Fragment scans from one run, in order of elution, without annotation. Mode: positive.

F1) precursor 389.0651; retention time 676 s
<ms2>
  <p mz="195.037" intensity="100"/>
  <p mz="116.969" intensity="35"/>
  <p mz="371.055" intensity="16"/>
  <p mz="134.980" intensity="5"/>
  <p mz="389.063" intensity="5"/>
  <p mz="152.989" intensity="2"/>
</ms2>

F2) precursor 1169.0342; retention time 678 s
<ms2>
  <p mz="1169.035" intensity="100"/>
  <p mz="895.771" intensity="26"/>
  <p mz="869.756" intensity="21"/>
  <p mz="601.518" intensity="7"/>
  <p mz="615.532" intensity="7"/>
  <p mz="613.520" intensity="6"/>
  <p mz="871.772" intensity="5"/>
  <p mz="589.513" intensity="4"/>
  <p mz="881.755" intensity="4"/>
  <p mz="603.533" intensity="3"/>
  <p mz="1152.001" intensity="3"/>
  <p mz="591.535" intensity="3"/>
  <p mz="599.499" intensity="3"/>
  <p mz="587.503" intensity="2"/>
  <p mz="577.518" intensity="2"/>
  <p mz="897.788" intensity="2"/>
  <p mz="617.543" intensity="2"/>
  <p mz="575.501" intensity="2"/>
</ms2>

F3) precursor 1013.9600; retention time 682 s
<ms2>
  <p mz="716.663" intensity="100"/>
  <p mz="714.647" intensity="66"/>
  <p mz="602.522" intensity="54"/>
  <p mz="715.658" intensity="49"/>
  <p mz="996.901" intensity="46"/>
  <p mz="601.518" intensity="38"/>
  <p mz="713.642" intensity="34"/>
  <p mz="600.506" intensity="20"/>
  <p mz="599.501" intensity="16"/>
  <p mz="688.632" intensity="5"/>
  <p mz="628.538" intensity="5"/>
  <p mz="1010.709" intensity="4"/>
  <p mz="627.532" intensity="4"/>
  <p mz="978.886" intensity="4"/>
  <p mz="742.679" intensity="3"/>
  <p mz="687.629" intensity="3"/>
  <p mz="263.238" intensity="2"/>
  <p mz="740.664" intensity="2"/>
</ms2>

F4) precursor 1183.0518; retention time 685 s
<ms2>
  <p mz="1183.054" intensity="100"/>
  <p mz="883.772" intensity="27"/>
  <p mz="601.516" intensity="18"/>
  <p mz="603.533" intensity="14"/>
  <p mz="881.755" intensity="11"/>
  <p mz="605.549" intensity="8"/>
  <p mz="599.503" intensity="6"/>
  <p mz="885.788" intensity="6"/>
  <p mz="1166.028" intensity="4"/>
  <p mz="909.789" intensity="3"/>
  <p mz="577.519" intensity="1"/>
  <p mz="629.547" intensity="1"/>
  <p mz="865.762" intensity="1"/>
  <p mz="631.562" intensity="1"/>
  <p mz="575.502" intensity="1"/>
  <p mz="855.742" intensity="1"/>
  <p mz="627.532" intensity="1"/>
</ms2>

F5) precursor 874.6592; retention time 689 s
<ms2>
  <p mz="601.518" intensity="100"/>
  <p mz="575.503" intensity="98"/>
  <p mz="577.517" intensity="87"/>
  <p mz="857.755" intensity="16"/>
  <p mz="603.532" intensity="11"/>
  <p mz="576.505" intensity="8"/>
  <p mz="600.505" intensity="4"/>
  <p mz="874.667" intensity="3"/>
  <p mz="263.238" intensity="3"/>
  <p mz="872.009" intensity="3"/>
  <p mz="839.747" intensity="2"/>
  <p mz="573.487" intensity="2"/>
</ms2>

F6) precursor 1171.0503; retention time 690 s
<ms2>
  <p mz="1171.055" intensity="100"/>
  <p mz="897.786" intensity="21"/>
  <p mz="603.534" intensity="10"/>
  <p mz="615.533" intensity="10"/>
  <p mz="871.771" intensity="7"/>
  <p mz="869.754" intensity="7"/>
  <p mz="577.516" intensity="7"/>
  <p mz="601.519" intensity="7"/>
  <p mz="877.724" intensity="6"/>
  <p mz="613.521" intensity="4"/>
  <p mz="617.549" intensity="4"/>
  <p mz="575.503" intensity="3"/>
  <p mz="589.521" intensity="3"/>
  <p mz="1154.025" intensity="3"/>
  <p mz="604.541" intensity="3"/>
  <p mz="883.774" intensity="2"/>
  <p mz="605.551" intensity="2"/>
  <p mz="619.562" intensity="1"/>
</ms2>

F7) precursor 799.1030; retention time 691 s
<ms2>
  <p mz="411.047" intensity="100"/>
  <p mz="217.018" intensity="62"/>
  <p mz="605.074" intensity="35"/>
  <p mz="799.102" intensity="15"/>
  <p mz="587.059" intensity="10"/>
</ms2>

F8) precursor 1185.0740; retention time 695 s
<ms2>
  <p mz="1185.071" intensity="100"/>
  <p mz="885.790" intensity="18"/>
  <p mz="603.534" intensity="17"/>
  <p mz="601.519" intensity="14"/>
  <p mz="605.548" intensity="12"/>
  <p mz="883.773" intensity="11"/>
  <p mz="1168.039" intensity="4"/>
  <p mz="911.803" intensity="4"/>
  <p mz="887.802" intensity="3"/>
  <p mz="631.566" intensity="3"/>
  <p mz="629.549" intensity="1"/>
  <p mz="575.499" intensity="1"/>
  <p mz="855.738" intensity="1"/>
  <p mz="857.760" intensity="1"/>
  <p mz="577.514" intensity="1"/>
  <p mz="607.568" intensity="1"/>
  <p mz="867.784" intensity="1"/>
  <p mz="1150.041" intensity="1"/>
</ms2>

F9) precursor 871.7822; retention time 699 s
<ms2>
  <p mz="574.488" intensity="100"/>
  <p mz="600.505" intensity="54"/>
  <p mz="854.730" intensity="48"/>
  <p mz="573.487" intensity="48"/>
  <p mz="615.497" intensity="26"/>
  <p mz="599.503" intensity="24"/>
  <p mz="576.507" intensity="19"/>
  <p mz="577.518" intensity="16"/>
  <p mz="589.482" intensity="16"/>
  <p mz="598.489" intensity="16"/>
  <p mz="575.503" intensity="12"/>
  <p mz="853.723" intensity="9"/>
  <p mz="550.490" intensity="8"/>
  <p mz="572.478" intensity="7"/>
  <p mz="597.486" intensity="7"/>
  <p mz="549.486" intensity="6"/>
  <p mz="836.715" intensity="5"/>
  <p mz="277.215" intensity="5"/>
</ms2>

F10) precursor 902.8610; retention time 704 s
<ms2>
  <p mz="603.533" intensity="100"/>
  <p mz="605.546" intensity="27"/>
  <p mz="601.519" intensity="25"/>
  <p mz="602.521" intensity="16"/>
  <p mz="885.782" intensity="12"/>
  <p mz="604.537" intensity="10"/>
  <p mz="629.549" intensity="2"/>
</ms2>

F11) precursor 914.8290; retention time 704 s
<ms2>
  <p mz="603.532" intensity="100"/>
  <p mz="601.515" intensity="44"/>
  <p mz="605.551" intensity="37"/>
  <p mz="617.547" intensity="35"/>
  <p mz="902.724" intensity="23"/>
  <p mz="615.524" intensity="22"/>
  <p mz="602.520" intensity="18"/>
  <p mz="897.782" intensity="16"/>
  <p mz="599.495" intensity="13"/>
  <p mz="615.495" intensity="12"/>
  <p mz="879.745" intensity="12"/>
  <p mz="897.744" intensity="10"/>
  <p mz="829.730" intensity="9"/>
  <p mz="814.684" intensity="8"/>
  <p mz="59.064" intensity="8"/>
  <p mz="600.514" intensity="8"/>
  <p mz="902.836" intensity="7"/>
  <p mz="604.542" intensity="7"/>
</ms2>

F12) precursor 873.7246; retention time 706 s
<ms2>
  <p mz="576.507" intensity="100"/>
  <p mz="600.507" intensity="63"/>
  <p mz="575.503" intensity="56"/>
  <p mz="856.745" intensity="38"/>
  <p mz="599.503" intensity="28"/>
  <p mz="574.490" intensity="19"/>
  <p mz="602.522" intensity="19"/>
  <p mz="573.485" intensity="12"/>
  <p mz="601.519" intensity="9"/>
  <p mz="578.519" intensity="4"/>
  <p mz="838.734" intensity="4"/>
  <p mz="871.000" intensity="3"/>
  <p mz="577.518" intensity="3"/>
  <p mz="263.237" intensity="3"/>
</ms2>

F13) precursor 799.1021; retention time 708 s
<ms2>
  <p mz="411.046" intensity="100"/>
  <p mz="217.018" intensity="58"/>
  <p mz="605.074" intensity="29"/>
  <p mz="799.105" intensity="14"/>
  <p mz="587.058" intensity="6"/>
  <p mz="393.036" intensity="3"/>
  <p mz="781.087" intensity="3"/>
</ms2>

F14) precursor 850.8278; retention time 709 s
<ms2>
  <p mz="577.517" intensity="100"/>
  <p mz="551.502" intensity="46"/>
  <p mz="576.505" intensity="11"/>
  <p mz="549.486" intensity="5"/>
  <p mz="552.504" intensity="4"/>
  <p mz="553.510" intensity="4"/>
  <p mz="605.545" intensity="4"/>
  <p mz="579.528" intensity="3"/>
  <p mz="550.490" intensity="3"/>
  <p mz="575.501" intensity="3"/>
</ms2>

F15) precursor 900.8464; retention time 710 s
<ms2>
  <p mz="601.517" intensity="100"/>
  <p mz="603.531" intensity="66"/>
  <p mz="883.770" intensity="22"/>
  <p mz="599.501" intensity="9"/>
  <p mz="602.522" intensity="9"/>
  <p mz="600.504" intensity="5"/>
  <p mz="897.941" intensity="3"/>
  <p mz="627.532" intensity="2"/>
  <p mz="865.759" intensity="2"/>
  <p mz="263.237" intensity="2"/>
  <p mz="339.289" intensity="2"/>
</ms2>

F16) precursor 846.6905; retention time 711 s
<ms2>
  <p mz="549.486" intensity="100"/>
  <p mz="575.502" intensity="69"/>
  <p mz="601.517" intensity="69"/>
  <p mz="547.471" intensity="69"/>
  <p mz="573.487" intensity="64"/>
  <p mz="829.725" intensity="17"/>
  <p mz="603.532" intensity="5"/>
  <p mz="548.473" intensity="4"/>
  <p mz="263.237" intensity="4"/>
  <p mz="661.612" intensity="3"/>
  <p mz="551.500" intensity="3"/>
  <p mz="811.720" intensity="3"/>
  <p mz="577.515" intensity="3"/>
  <p mz="600.503" intensity="2"/>
</ms2>

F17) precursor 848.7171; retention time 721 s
<ms2>
  <p mz="575.503" intensity="100"/>
  <p mz="551.502" intensity="41"/>
  <p mz="549.487" intensity="31"/>
  <p mz="577.518" intensity="18"/>
  <p mz="603.532" intensity="13"/>
  <p mz="831.740" intensity="3"/>
  <p mz="547.470" intensity="3"/>
  <p mz="550.490" intensity="3"/>
</ms2>

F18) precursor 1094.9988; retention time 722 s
<ms2>
  <p mz="1095.002" intensity="100"/>
  <p mz="797.733" intensity="25"/>
  <p mz="599.502" intensity="14"/>
  <p mz="1077.978" intensity="10"/>
  <p mz="795.719" intensity="2"/>
  <p mz="799.750" intensity="2"/>
  <p mz="900.958" intensity="1"/>
  <p mz="1059.963" intensity="1"/>
</ms2>

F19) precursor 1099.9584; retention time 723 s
<ms2>
  <p mz="1099.954" intensity="100"/>
  <p mz="905.754" intensity="25"/>
  <p mz="904.734" intensity="1"/>
  <p mz="819.718" intensity="1"/>
  <p mz="797.719" intensity="1"/>
  <p mz="621.487" intensity="1"/>
  <p mz="883.777" intensity="1"/>
  <p mz="217.017" intensity="1"/>
  <p mz="599.516" intensity="1"/>
</ms2>

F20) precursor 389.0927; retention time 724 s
<ms2>
  <p mz="195.037" intensity="100"/>
  <p mz="116.969" intensity="33"/>
  <p mz="371.055" intensity="18"/>
  <p mz="134.980" intensity="5"/>
  <p mz="152.990" intensity="3"/>
</ms2>

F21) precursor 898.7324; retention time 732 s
<ms2>
  <p mz="601.518" intensity="100"/>
  <p mz="599.503" intensity="64"/>
  <p mz="881.757" intensity="35"/>
  <p mz="577.516" intensity="6"/>
  <p mz="600.506" intensity="5"/>
  <p mz="603.533" intensity="4"/>
  <p mz="863.747" intensity="3"/>
  <p mz="625.519" intensity="3"/>
  <p mz="263.238" intensity="3"/>
  <p mz="895.926" intensity="2"/>
</ms2>

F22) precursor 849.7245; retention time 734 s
<ms2>
  <p mz="576.507" intensity="100"/>
  <p mz="575.503" intensity="48"/>
  <p mz="552.506" intensity="38"/>
  <p mz="550.491" intensity="30"/>
  <p mz="551.503" intensity="23"/>
  <p mz="578.521" intensity="19"/>
  <p mz="549.487" intensity="17"/>
  <p mz="604.537" intensity="12"/>
  <p mz="577.518" intensity="9"/>
  <p mz="603.533" intensity="5"/>
  <p mz="832.743" intensity="4"/>
  <p mz="847.075" intensity="3"/>
  <p mz="548.475" intensity="3"/>
</ms2>

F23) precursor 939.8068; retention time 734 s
<ms2>
  <p mz="939.802" intensity="100"/>
  <p mz="854.724" intensity="10"/>
  <p mz="881.750" intensity="8"/>
  <p mz="907.770" intensity="8"/>
  <p mz="879.737" intensity="6"/>
  <p mz="59.064" intensity="5"/>
  <p mz="921.748" intensity="4"/>
  <p mz="851.677" intensity="3"/>
  <p mz="857.763" intensity="2"/>
  <p mz="851.637" intensity="1"/>
  <p mz="627.547" intensity="1"/>
  <p mz="936.819" intensity="1"/>
  <p mz="851.713" intensity="1"/>
  <p mz="850.686" intensity="1"/>
  <p mz="922.783" intensity="1"/>
  <p mz="686.541" intensity="1"/>
  <p mz="921.812" intensity="1"/>
  <p mz="603.537" intensity="1"/>
</ms2>

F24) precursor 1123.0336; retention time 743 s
<ms2>
  <p mz="1123.033" intensity="100"/>
  <p mz="825.767" intensity="21"/>
  <p mz="599.501" intensity="10"/>
  <p mz="1106.005" intensity="9"/>
  <p mz="823.753" intensity="2"/>
  <p mz="601.518" intensity="1"/>
  <p mz="627.538" intensity="1"/>
  <p mz="827.784" intensity="1"/>
  <p mz="1119.457" intensity="1"/>
  <p mz="1087.996" intensity="1"/>
  <p mz="773.743" intensity="1"/>
  <p mz="799.756" intensity="1"/>
</ms2>

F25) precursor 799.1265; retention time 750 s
<ms2>
  <p mz="411.046" intensity="100"/>
  <p mz="217.018" intensity="56"/>
  <p mz="605.073" intensity="31"/>
  <p mz="587.058" intensity="6"/>
  <p mz="393.035" intensity="3"/>
</ms2>

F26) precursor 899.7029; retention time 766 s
<ms2>
  <p mz="602.521" intensity="100"/>
  <p mz="600.506" intensity="55"/>
  <p mz="601.518" intensity="51"/>
  <p mz="882.762" intensity="42"/>
  <p mz="899.714" intensity="33"/>
  <p mz="599.503" intensity="29"/>
  <p mz="578.522" intensity="4"/>
  <p mz="864.750" intensity="4"/>
  <p mz="604.539" intensity="3"/>
  <p mz="577.520" intensity="3"/>
  <p mz="896.927" intensity="2"/>
  <p mz="626.521" intensity="2"/>
  <p mz="881.755" intensity="2"/>
  <p mz="263.238" intensity="2"/>
  <p mz="603.532" intensity="2"/>
</ms2>

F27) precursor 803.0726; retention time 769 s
<ms2>
  <p mz="393.036" intensity="100"/>
  <p mz="609.046" intensity="38"/>
  <p mz="803.071" intensity="35"/>
  <p mz="217.019" intensity="3"/>
</ms2>

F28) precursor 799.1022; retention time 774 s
<ms2>
  <p mz="411.046" intensity="100"/>
  <p mz="217.018" intensity="54"/>
  <p mz="605.073" intensity="36"/>
  <p mz="587.053" intensity="22"/>
  <p mz="799.102" intensity="16"/>
  <p mz="781.080" intensity="11"/>
  <p mz="393.036" intensity="3"/>
</ms2>

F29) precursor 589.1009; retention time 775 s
<ms2>
  <p mz="395.073" intensity="100"/>
  <p mz="201.045" intensity="45"/>
  <p mz="589.101" intensity="11"/>
</ms2>

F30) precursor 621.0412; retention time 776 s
<ms2>
  <p mz="427.013" intensity="100"/>
  <p mz="621.041" intensity="98"/>
  <p mz="603.032" intensity="62"/>
  <p mz="324.904" intensity="16"/>
  <p mz="232.985" intensity="13"/>
  <p mz="445.021" intensity="10"/>
  <p mz="560.974" intensity="6"/>
  <p mz="146.877" intensity="5"/>
  <p mz="411.044" intensity="5"/>
  <p mz="342.919" intensity="3"/>
  <p mz="602.827" intensity="3"/>
  <p mz="576.986" intensity="3"/>
  <p mz="340.900" intensity="3"/>
  <p mz="576.887" intensity="2"/>
  <p mz="558.917" intensity="2"/>
</ms2>

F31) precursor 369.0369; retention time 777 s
<ms2>
  <p mz="369.038" intensity="100"/>
  <p mz="195.036" intensity="37"/>
  <p mz="193.021" intensity="34"/>
  <p mz="156.998" intensity="18"/>
  <p mz="116.970" intensity="14"/>
  <p mz="308.987" intensity="13"/>
  <p mz="326.989" intensity="12"/>
  <p mz="351.031" intensity="9"/>
  <p mz="132.965" intensity="9"/>
  <p mz="182.839" intensity="6"/>
  <p mz="327.010" intensity="5"/>
  <p mz="134.978" intensity="5"/>
  <p mz="175.008" intensity="5"/>
  <p mz="130.986" intensity="3"/>
  <p mz="206.872" intensity="2"/>
  <p mz="81.086" intensity="2"/>
  <p mz="128.972" intensity="2"/>
  <p mz="148.960" intensity="2"/>
</ms2>

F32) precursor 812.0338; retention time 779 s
<ms2>
  <p mz="618.004" intensity="100"/>
  <p mz="812.033" intensity="28"/>
  <p mz="441.987" intensity="12"/>
  <p mz="515.899" intensity="5"/>
  <p mz="575.954" intensity="4"/>
  <p mz="616.178" intensity="4"/>
  <p mz="618.182" intensity="3"/>
</ms2>

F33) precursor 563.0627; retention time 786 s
<ms2>
  <p mz="369.040" intensity="100"/>
  <p mz="371.054" intensity="84"/>
  <p mz="195.037" intensity="35"/>
  <p mz="329.007" intensity="18"/>
  <p mz="193.021" intensity="14"/>
  <p mz="310.995" intensity="9"/>
  <p mz="484.911" intensity="7"/>
  <p mz="353.048" intensity="6"/>
  <p mz="326.994" intensity="6"/>
  <p mz="351.025" intensity="3"/>
  <p mz="544.829" intensity="3"/>
  <p mz="511.511" intensity="3"/>
  <p mz="268.951" intensity="3"/>
  <p mz="308.994" intensity="3"/>
  <p mz="367.869" intensity="3"/>
  <p mz="224.888" intensity="3"/>
  <p mz="308.975" intensity="2"/>
</ms2>

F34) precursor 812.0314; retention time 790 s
<ms2>
  <p mz="618.004" intensity="100"/>
  <p mz="812.031" intensity="29"/>
  <p mz="441.987" intensity="11"/>
  <p mz="515.900" intensity="4"/>
  <p mz="575.956" intensity="3"/>
  <p mz="618.182" intensity="3"/>
</ms2>

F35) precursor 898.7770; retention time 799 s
<ms2>
  <p mz="898.783" intensity="100"/>
  <p mz="601.516" intensity="37"/>
  <p mz="599.500" intensity="23"/>
  <p mz="881.755" intensity="11"/>
  <p mz="863.745" intensity="2"/>
  <p mz="577.510" intensity="2"/>
  <p mz="600.506" intensity="1"/>
  <p mz="263.238" intensity="1"/>
</ms2>

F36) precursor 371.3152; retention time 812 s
<ms2>
  <p mz="195.036" intensity="100"/>
  <p mz="116.969" intensity="57"/>
  <p mz="329.007" intensity="27"/>
  <p mz="310.997" intensity="14"/>
  <p mz="268.950" intensity="10"/>
  <p mz="353.044" intensity="8"/>
  <p mz="184.856" intensity="6"/>
  <p mz="134.979" intensity="4"/>
  <p mz="129.056" intensity="3"/>
  <p mz="159.015" intensity="3"/>
  <p mz="295.001" intensity="2"/>
  <p mz="118.984" intensity="2"/>
  <p mz="293.001" intensity="2"/>
</ms2>

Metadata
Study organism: Homo sapiens/Rattus norvegicus
Method: QTOF positive mode
Dataset: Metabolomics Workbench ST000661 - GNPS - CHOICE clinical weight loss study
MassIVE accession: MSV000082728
